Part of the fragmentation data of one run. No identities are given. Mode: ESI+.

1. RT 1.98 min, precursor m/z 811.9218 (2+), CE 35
666.517;17.3 680.261;49.4 681.042;20.8 722.861;13.7 723.598;4.8 728.144;5.5 736.763;100.0 737.502;44.9 788.552;25.0 793.344;6.5 794.006;6.4 802.165;8.4 1066.488;7.5 1067.535;4.1 1164.558;9.0 1165.595;18.7 1166.609;9.0 1222.578;10.0

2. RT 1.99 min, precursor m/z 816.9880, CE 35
241.991;6.7 244.049;4.5 344.050;7.3 345.959;17.2 348.041;5.0 437.958;30.3 439.025;12.5 439.951;100.0 440.926;18.9 441.944;47.7 443.008;4.3 532.021;5.6 533.020;4.3 533.968;13.0 535.946;6.5 619.141;5.6

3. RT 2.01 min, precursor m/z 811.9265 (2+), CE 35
666.242;11.9 667.008;4.2 680.406;56.6 681.412;7.0 722.801;12.5 723.549;4.5 736.879;100.0 737.597;35.4 788.545;22.3 793.697;9.2 802.536;4.9 1066.458;7.6 1164.494;5.9 1165.495;17.4 1166.546;7.0 1222.578;7.2

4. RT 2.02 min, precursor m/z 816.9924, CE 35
242.115;6.9 343.957;8.4 346.053;14.9 348.038;6.0 438.016;29.9 439.172;19.2 440.039;100.0 441.025;19.9 441.999;49.8 457.455;8.5 532.065;4.2 534.046;11.8 535.952;9.3 619.209;4.9

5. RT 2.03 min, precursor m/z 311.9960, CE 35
177.074;6.0 203.968;18.2 206.069;10.9 210.084;4.2 211.126;6.5 246.011;57.3 247.123;11.1 248.053;30.7 249.177;5.6 269.885;53.4 283.352;12.0 284.083;100.0

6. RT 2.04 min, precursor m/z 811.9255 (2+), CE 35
666.591;9.1 679.873;8.4 680.506;39.6 681.434;4.4 723.070;10.4 736.951;100.0 738.014;7.5 788.322;12.6 789.050;6.5 793.643;9.8 802.183;5.5 1066.541;6.0 1164.510;5.9 1165.531;14.9 1166.590;5.4 1222.547;5.9

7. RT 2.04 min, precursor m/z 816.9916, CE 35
242.076;7.3 244.128;4.0 343.987;6.3 346.010;20.1 348.079;6.6 437.946;28.5 439.102;16.8 439.989;100.0 441.018;24.4 441.974;52.1 459.517;4.3 531.941;4.6 534.059;12.6 535.068;4.2 535.968;8.4 619.066;6.0 621.047;4.5

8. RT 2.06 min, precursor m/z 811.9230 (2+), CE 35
666.254;9.5 679.992;13.8 680.666;39.4 722.846;8.5 723.625;5.1 736.481;17.1 737.110;100.0 788.326;14.7 789.065;7.7 793.385;4.6 794.070;7.3 802.181;7.1 1066.462;7.1 1164.599;8.4 1165.595;14.4 1166.642;5.8 1222.571;6.7

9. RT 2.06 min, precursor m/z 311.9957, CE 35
177.072;4.3 203.955;15.8 206.074;8.1 211.119;4.5 246.039;50.1 247.075;11.9 248.014;29.2 269.910;42.5 283.931;100.0

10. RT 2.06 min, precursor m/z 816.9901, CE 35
242.094;7.9 244.162;4.7 344.042;5.7 345.991;19.1 348.067;6.6 438.004;26.0 439.112;12.4 440.044;100.0 441.030;18.7 441.985;45.5 457.314;6.1 533.984;13.2 535.909;5.2 619.071;6.5

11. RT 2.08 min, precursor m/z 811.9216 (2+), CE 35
666.226;13.0 680.397;55.1 681.376;6.2 723.065;12.8 728.268;5.0 736.869;100.0 737.553;28.9 788.547;24.7 793.596;8.1 802.213;7.7 995.435;4.5 1066.443;7.8 1164.554;8.1 1165.531;19.6 1166.529;5.8 1222.611;7.4

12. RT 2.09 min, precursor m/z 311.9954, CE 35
177.001;5.1 204.000;15.6 206.047;8.7 211.120;6.1 246.061;51.4 247.056;10.0 248.039;28.4 269.960;48.6 283.945;100.0

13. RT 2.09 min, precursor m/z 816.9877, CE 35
242.012;7.1 243.992;4.1 344.000;7.9 346.030;17.4 348.061;6.9 437.957;29.6 439.103;19.3 439.977;100.0 440.987;24.6 441.977;49.3 532.054;5.4 533.961;14.6 535.845;10.1 619.097;6.0

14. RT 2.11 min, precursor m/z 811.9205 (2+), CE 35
666.298;12.5 667.045;5.1 680.310;58.1 680.930;11.5 681.574;7.6 722.872;12.1 723.555;6.4 728.216;4.4 736.817;100.0 737.498;47.0 788.324;19.2 789.078;12.7 793.725;9.4 794.531;5.6 802.225;10.4 995.563;4.5 1065.494;4.6 1066.525;9.4 1164.656;8.9 1165.612;18.5 1166.540;6.9 1221.774;4.2 1222.650;9.2 1223.614;4.6

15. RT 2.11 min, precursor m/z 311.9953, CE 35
176.973;6.1 203.906;20.0 206.029;9.5 209.061;4.0 210.082;5.3 211.120;6.7 246.030;61.6 247.023;13.2 248.010;33.0 249.044;4.2 269.875;52.3 283.250;11.8 284.063;100.0

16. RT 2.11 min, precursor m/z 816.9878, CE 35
242.065;9.1 244.011;4.9 344.017;8.5 345.996;22.1 348.075;7.2 438.028;27.3 439.028;10.9 440.018;100.0 441.018;19.3 441.956;48.5 443.042;4.8 532.023;4.4 534.044;13.6 535.981;6.9 618.995;7.1

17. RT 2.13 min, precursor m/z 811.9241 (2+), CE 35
666.246;8.7 680.323;35.5 681.074;11.0 722.783;9.0 728.136;5.0 737.018;100.0 788.382;10.6 789.199;7.9 793.708;8.1 802.624;4.4 1066.533;5.7 1164.488;5.1 1165.515;13.0 1166.527;5.0 1222.578;5.2

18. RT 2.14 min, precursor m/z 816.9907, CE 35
242.049;8.7 244.071;4.8 343.997;8.8 345.987;17.1 347.909;9.3 437.962;36.0 439.152;19.3 439.942;100.0 440.983;26.7 441.949;52.0 457.339;6.2 533.962;14.4 535.964;9.1 619.156;5.2

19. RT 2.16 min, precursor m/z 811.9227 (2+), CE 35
666.250;9.1 667.019;4.7 680.321;42.1 681.037;11.1 722.793;8.5 728.059;5.4 736.941;100.0 738.002;8.7 788.375;15.0 789.188;8.6 793.665;7.1 802.193;6.0 1066.479;5.6 1164.558;8.3 1165.539;14.1 1166.591;5.4 1222.579;6.9

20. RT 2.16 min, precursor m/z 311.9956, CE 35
177.043;6.2 204.004;19.0 206.029;9.5 209.102;4.5 210.090;5.9 211.125;6.1 242.022;4.4 246.118;57.7 247.094;16.0 248.085;28.1 249.146;5.4 270.041;58.2 283.172;14.5 283.986;100.0

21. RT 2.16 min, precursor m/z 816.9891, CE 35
242.057;7.8 244.068;5.4 343.940;8.3 345.907;14.1 348.089;8.3 437.980;30.3 439.112;21.4 439.979;100.0 440.982;21.4 441.998;53.8 457.502;6.7 532.035;5.3 533.958;9.8 535.012;4.4 536.000;6.9 619.090;6.7 621.203;4.3

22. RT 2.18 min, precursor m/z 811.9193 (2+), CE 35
665.952;5.2 666.629;10.9 680.246;48.8 681.054;19.7 722.827;12.5 723.591;5.6 736.801;100.0 737.607;45.2 788.570;24.6 794.061;9.5 801.854;4.1 802.521;6.2 1065.511;5.4 1066.540;7.1 1164.536;7.4 1165.533;20.3 1166.581;7.3 1222.604;7.2

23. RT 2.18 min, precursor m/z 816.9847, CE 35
242.179;8.6 244.149;4.7 344.031;6.1 346.017;16.6 348.068;6.7 437.954;27.5 439.243;18.3 440.013;100.0 441.016;22.1 442.006;45.2 457.276;8.1 533.473;7.6 534.163;9.2 535.243;4.0 536.044;5.0 619.094;5.1 722.919;4.2

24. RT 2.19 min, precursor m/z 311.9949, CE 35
177.047;7.0 203.987;17.8 205.975;8.8 210.091;5.2 211.036;5.3 246.024;54.8 247.112;12.1 248.117;28.1 249.144;4.0 269.973;46.5 283.949;100.0

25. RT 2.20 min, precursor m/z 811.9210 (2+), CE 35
666.249;11.6 679.793;9.1 680.502;42.7 681.424;5.6 723.063;10.2 736.971;100.0 737.958;10.0 788.623;18.1 793.677;7.8 802.173;8.3 1066.450;7.3 1164.576;7.3 1165.538;15.2 1166.609;5.5 1222.615;5.7

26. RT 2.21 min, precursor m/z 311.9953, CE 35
177.030;6.0 203.909;21.8 206.055;10.1 209.068;4.3 210.115;5.6 211.112;6.4 245.243;6.1 246.076;54.9 247.075;15.5 248.043;29.6 249.132;4.1 269.898;54.0 283.160;17.3 284.039;100.0

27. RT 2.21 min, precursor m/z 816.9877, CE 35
241.977;6.5 244.182;4.5 344.022;9.2 346.042;18.1 347.919;6.7 437.957;29.6 439.093;15.0 440.024;100.0 440.981;23.7 441.990;50.3 455.947;4.3 456.992;5.8 457.677;4.4 531.976;5.1 533.874;17.5 534.951;4.6 536.056;7.4 619.091;6.1

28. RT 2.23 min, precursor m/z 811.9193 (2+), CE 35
666.284;16.5 667.073;4.1 679.955;20.2 680.579;43.4 681.405;5.4 722.850;13.1 728.172;6.1 736.781;100.0 737.525;45.0 788.410;24.2 789.116;12.4 793.728;10.9 794.625;4.1 802.163;10.1 995.544;4.8 1066.505;7.9 1164.530;8.6 1165.544;20.3 1166.517;5.9 1222.615;9.2

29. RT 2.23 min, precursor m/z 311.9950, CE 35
177.034;5.8 204.032;20.5 206.072;8.4 210.054;4.7 211.109;5.7 246.082;57.2 247.054;13.6 248.072;30.2 249.112;4.8 269.915;53.3 283.995;100.0

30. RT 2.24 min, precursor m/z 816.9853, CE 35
242.149;8.1 244.115;4.8 343.971;7.7 345.844;16.4 348.011;6.6 437.959;34.6 439.122;14.8 439.979;100.0 441.093;27.0 442.008;48.4 443.025;4.6 457.466;5.0 531.999;5.4 534.059;10.8 536.052;6.6 619.102;7.3 722.954;4.6

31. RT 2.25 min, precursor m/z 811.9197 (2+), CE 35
666.803;10.4 680.306;42.7 681.085;12.4 723.027;12.4 736.434;14.6 737.121;100.0 788.575;19.0 793.648;7.2 1066.551;5.9 1164.520;6.3 1165.539;13.7 1166.536;5.0 1222.568;6.2

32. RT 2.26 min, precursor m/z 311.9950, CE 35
177.115;5.3 204.002;19.1 205.963;7.3 210.113;4.7 211.144;6.5 246.019;54.8 247.107;10.9 248.058;31.0 270.065;43.4 283.329;10.0 284.104;100.0

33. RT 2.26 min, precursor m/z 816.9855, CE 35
242.072;5.3 244.133;4.4 343.967;7.9 345.974;17.8 348.112;6.2 438.012;32.1 439.165;17.0 440.021;100.0 441.027;23.1 441.961;50.1 456.831;4.4 457.803;4.3 531.970;4.2 533.910;13.3 535.935;5.8 619.123;5.9

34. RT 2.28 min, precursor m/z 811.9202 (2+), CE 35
666.404;14.9 680.431;64.8 722.823;11.6 723.542;5.8 728.529;4.8 736.568;35.0 737.205;100.0 788.542;22.4 793.765;10.2 802.252;7.9 1065.531;4.6 1066.528;8.1 1164.497;6.7 1165.510;15.7 1166.580;6.3 1222.534;7.8

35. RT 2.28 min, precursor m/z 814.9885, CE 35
242.075;9.1 343.979;16.7 345.993;12.7 437.978;83.1 439.075;21.2 440.010;100.0 441.084;7.7 455.399;5.2 457.311;4.4 532.004;9.0 534.018;9.9 619.086;5.7

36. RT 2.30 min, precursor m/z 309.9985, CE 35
177.075;5.1 202.039;9.5 203.990;21.4 208.060;5.0 209.027;6.1 240.029;4.4 244.062;30.0 245.071;8.2 246.062;59.6 247.100;7.8 268.019;46.4 280.884;4.8 281.981;100.0

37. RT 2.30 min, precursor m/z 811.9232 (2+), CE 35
666.242;8.7 680.331;41.1 681.099;12.3 723.005;12.3 728.143;4.8 736.998;100.0 738.021;6.5 788.422;13.7 789.077;7.9 793.303;5.4 794.122;6.7 802.232;7.2 1066.575;6.1 1164.547;5.6 1165.618;14.4 1166.546;5.6 1222.596;6.0

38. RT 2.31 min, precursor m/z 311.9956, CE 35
176.992;5.9 203.863;20.2 206.019;8.8 210.114;4.7 211.126;6.8 246.006;62.3 247.042;14.8 248.040;27.2 249.131;4.8 270.095;39.8 283.237;15.3 283.998;100.0

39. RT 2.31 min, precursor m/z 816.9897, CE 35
242.091;7.7 244.209;4.6 344.030;9.7 345.970;16.7 347.941;5.4 437.930;32.9 439.148;14.4 440.010;100.0 441.049;24.5 442.080;46.9 533.921;15.0 535.024;5.0 535.880;4.8 619.086;6.5

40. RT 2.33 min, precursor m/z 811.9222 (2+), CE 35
666.250;14.0 666.969;4.2 680.234;52.6 681.083;21.2 722.779;11.8 723.612;5.7 728.070;7.5 736.782;100.0 737.432;33.3 738.065;10.7 788.572;25.1 793.683;9.2 794.544;4.7 802.230;9.0 1065.475;4.3 1066.484;7.5 1164.542;7.9 1165.545;16.7 1166.624;6.9 1222.515;8.2

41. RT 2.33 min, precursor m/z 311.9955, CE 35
177.010;5.1 203.940;17.3 206.046;9.2 210.073;4.9 211.090;5.5 246.033;60.3 247.041;10.7 248.035;31.0 270.009;50.2 283.190;10.2 284.048;100.0

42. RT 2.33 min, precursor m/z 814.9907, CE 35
242.129;7.6 344.028;12.5 345.112;4.4 345.959;12.9 437.936;76.1 439.014;23.1 439.961;100.0 441.045;7.2 455.760;4.4 457.555;6.6 531.915;11.5 532.928;5.4 533.947;16.1 617.004;4.4 619.163;6.2

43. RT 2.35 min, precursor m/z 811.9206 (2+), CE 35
666.221;10.1 680.478;46.4 681.495;5.4 722.799;7.3 723.594;5.4 728.088;4.2 736.984;100.0 738.016;7.0 788.323;13.0 789.045;7.0 793.615;6.2 802.237;5.9 1066.489;6.3 1164.658;7.0 1165.567;14.0 1166.588;6.1 1222.577;6.2

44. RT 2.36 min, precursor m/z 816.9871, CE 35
242.116;6.3 343.946;9.4 345.999;19.1 347.980;8.3 437.955;34.9 439.145;17.6 439.987;100.0 441.047;22.7 441.996;52.7 442.952;4.8 457.351;10.5 459.696;4.5 531.984;4.3 533.269;4.2 534.008;13.7 534.956;5.0 535.998;6.8 619.134;6.6

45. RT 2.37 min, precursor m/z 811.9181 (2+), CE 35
666.204;10.5 666.988;5.0 680.284;47.7 681.056;19.7 722.872;13.7 723.580;5.9 728.156;5.4 736.846;100.0 737.576;32.7 788.606;23.2 793.716;9.7 802.168;8.8 1066.503;7.3 1164.543;8.2 1165.572;18.4 1166.588;6.8 1222.619;7.5

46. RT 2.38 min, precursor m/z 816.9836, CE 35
242.008;7.7 244.098;4.2 344.167;8.4 345.948;17.9 347.896;6.9 437.936;30.5 439.016;15.8 439.954;100.0 440.960;23.0 441.954;43.0 533.937;11.5 536.023;9.5 619.155;6.9 621.093;4.1

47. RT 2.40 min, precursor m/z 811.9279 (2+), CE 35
666.258;10.1 667.044;4.6 680.458;57.7 681.442;5.2 722.891;13.2 728.150;5.3 736.857;100.0 737.607;32.3 788.377;16.7 789.115;6.6 793.769;10.4 802.221;7.2 1065.477;4.2 1066.476;6.0 1164.492;6.5 1165.516;18.9 1166.538;6.2 1222.630;7.0

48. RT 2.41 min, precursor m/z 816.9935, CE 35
242.071;8.0 244.200;4.0 344.012;7.8 345.918;18.8 348.084;7.3 437.926;30.5 439.071;12.9 439.970;100.0 440.987;19.1 441.994;49.0 533.832;17.3 535.990;8.0 619.171;5.0 621.048;4.3

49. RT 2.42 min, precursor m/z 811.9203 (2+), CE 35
666.148;14.2 666.912;5.2 680.267;49.4 680.996;22.0 722.828;9.6 723.434;4.5 728.186;8.8 736.770;100.0 737.502;51.2 788.599;30.7 793.298;4.3 794.162;11.4 802.238;8.5 995.496;4.7 1066.499;7.9 1164.545;10.0 1165.542;16.6 1166.664;7.3 1222.552;10.7 1223.589;4.3

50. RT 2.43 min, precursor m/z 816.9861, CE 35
242.087;9.3 244.068;5.0 343.930;8.4 345.931;14.3 347.959;7.8 437.940;32.4 439.232;15.7 440.027;100.0 441.010;21.8 441.937;47.0 457.168;4.6 532.042;4.6 533.991;15.1 535.094;4.3 535.978;4.4 619.078;4.6

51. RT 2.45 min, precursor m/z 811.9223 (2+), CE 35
666.243;15.4 667.033;5.6 680.266;52.6 681.024;24.0 722.890;14.7 723.634;6.0 728.136;7.7 736.799;100.0 737.530;46.1 788.383;19.0 789.122;8.5 793.544;13.1 802.203;12.7 995.405;4.7 1065.468;4.0 1066.476;8.9 1164.611;10.0 1165.548;19.1 1166.614;8.1 1222.583;8.0

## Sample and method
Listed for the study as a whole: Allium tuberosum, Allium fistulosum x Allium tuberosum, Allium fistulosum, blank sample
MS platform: LTQ-FT (Thermo Fisher Scientific)
Run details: cultivar: Nissatonegi; organism: Allium fistulosum; tissue: leaf
Data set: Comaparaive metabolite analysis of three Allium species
